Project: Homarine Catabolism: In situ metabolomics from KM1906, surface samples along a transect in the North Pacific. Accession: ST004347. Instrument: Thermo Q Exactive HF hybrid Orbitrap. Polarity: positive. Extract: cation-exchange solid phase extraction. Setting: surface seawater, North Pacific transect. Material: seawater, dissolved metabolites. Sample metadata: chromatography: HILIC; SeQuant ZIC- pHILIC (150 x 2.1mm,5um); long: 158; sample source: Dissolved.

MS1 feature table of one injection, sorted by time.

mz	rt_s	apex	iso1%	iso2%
170.154	201	1.6e4	-	-
278.203	201	1.5e4	-	-
394.353	202	1.6e4	-	-
384.146	202	1.5e4	-	-
239.081	203	1.8e4	-	-
218.212	203	1.8e4	-	-
240.919	203	1.8e4	-	-
422.870	203	1.7e4	-	-
126.055	205	2.1e4	-	-
153.066	205	1.9e4	-	-
164.034	205	1.8e4	-	-
218.937	206	2.2e4	-	-
162.985	206	1.7e4	-	-
338.057	206	1.7e4	-	-
60.058	206	1.8e4	-	-
141.114	207	7.5e4	-	-
314.148	208	2.3e4	-	-
278.903	209	2.2e4	-	-
128.082	209	2.2e4	-	-
163.050	210	2.5e4	-	-
234.134	210	1.7e4	-	-
141.114	211	8.3e4	-	-
401.888	212	2.5e4	-	-
145.097	212	2.4e4	-	-
141.066	212	2.2e4	-	-
398.995	212	1.9e4	-	-
173.955	212	1.7e4	-	-
259.170	212	1.6e4	-	-
111.081	212	1.6e4	-	-
150.113	213	4.1e4	-	-
233.186	213	2.4e4	-	-
318.301	213	1.6e4	-	-
359.055	213	1.6e4	-	-
155.118	214	2.5e4	-	-
166.975	214	2.1e4	-	-
175.953	214	2.0e4	-	-
90.111	214	1.7e4	-	-
160.097	215	3.0e4	-	-
382.131	215	2.0e4	-	-
188.027	215	1.8e4	-	-
196.081	215	1.7e4	-	-
251.985	215	1.6e4	-	-
411.110	216	4.0e4	-	-
130.006	216	2.5e4	-	-
117.068	216	2.4e4	-	-
339.088	216	2.3e4	-	-
78.956	216	2.2e4	-	-
340.349	216	2.0e4	-	-
438.380	217	2.1e4	-	-
482.406	217	1.7e4	-	-
185.092	218	1.8e4	-	-
264.160	218	1.7e4	-	-
394.353	218	1.7e4	-	-
185.185	218	1.6e4	-	-
84.045	219	2.9e4	-	-
84.058	219	2.5e4	-	-
153.077	219	1.8e4	-	-
239.081	220	1.8e4	-	-
275.176	220	2.2e4	-	-
190.964	220	2.0e4	-	-
228.123	220	1.6e4	-	-
173.071	221	6.9e4	-	-
246.134	222	3.2e4	-	-
381.384	222	2.3e4	-	-
167.082	222	2.0e4	-	-
334.311	222	1.8e4	-	-
273.976	223	3.1e4	-	-
150.055	223	2.0e4	-	-
209.092	223	1.8e4	-	-
91.051	224	2.1e4	-	-
178.986	224	1.7e4	-	-
125.096	224	1.7e4	-	-
99.068	225	7.3e4	-	-
315.002	225	3.0e4	-	-
243.207	225	2.2e4	-	-
193.095	225	2.0e4	-	-
170.154	225	1.8e4	-	-
136.040	225	1.6e4	-	-
113.060	225	1.6e4	-	-
366.052	226	6.1e4	-	-
140.082	226	1.9e4	-	-
133.064	226	1.8e4	-	-
663.455	226	1.7e4	-	-
141.114	227	9.1e4	-	-
186.197	227	2.9e4	-	-
273.254	227	2.2e4	-	-
117.068	227	2.1e4	-	-
320.128	227	2.0e4	-	-
218.212	227	1.9e4	-	-
185.173	227	1.6e4	-	-
129.066	228	2.4e4	-	-
122.060	228	2.0e4	-	-
181.123	228	1.8e4	-	-
99.064	228	1.7e4	-	-
104.107	228	1.7e4	-	-
396.917	229	3.6e4	-	-
117.042	229	2.4e4	-	-
234.134	229	2.2e4	-	-
112.113	229	2.1e4	-	-
168.123	229	1.9e4	-	-
